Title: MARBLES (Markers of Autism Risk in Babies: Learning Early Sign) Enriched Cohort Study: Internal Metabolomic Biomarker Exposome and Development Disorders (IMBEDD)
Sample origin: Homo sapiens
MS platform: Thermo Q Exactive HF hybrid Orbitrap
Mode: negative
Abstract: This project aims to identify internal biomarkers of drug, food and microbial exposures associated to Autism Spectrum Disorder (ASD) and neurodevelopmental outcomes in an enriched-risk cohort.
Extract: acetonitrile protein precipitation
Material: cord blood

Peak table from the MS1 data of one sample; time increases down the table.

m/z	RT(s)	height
117.231	251	2.3e5
213.026	251	1.8e5
207.013	251	4.5e4
1274.334	251	2.5e4
163.025	251	2.4e4
97.450	251	2.2e4
355.265	252	1.7e5
367.244	252	1.6e5
366.250	252	1.2e5
122.976	252	4.6e4
231.052	252	3.4e4
117.212	252	4.1e5
171.103	252	2.6e5
117.215	252	1.1e5
468.837	252	8.6e4
117.169	252	7.5e4
299.081	252	4.9e4
375.322	252	1.4e5
117.191	252	1.2e5
117.234	252	1.2e5
368.247	252	4.2e4
415.322	252	2.3e4
117.209	253	4.8e5
634.165	253	4.8e4
239.086	253	4.4e4
181.072	253	4.3e4
247.755	253	4.2e4
605.240	253	3.7e4
208.372	253	2.6e4
864.581	253	4.9e4
263.058	253	4.7e4
146.025	253	4.3e4
467.313	253	3.8e4
117.211	253	4.5e5
375.230	253	1.2e5
258.244	253	3.9e4
909.553	253	3.5e4
116.929	254	4.5e5
117.212	254	2.4e5
317.261	254	4.6e4
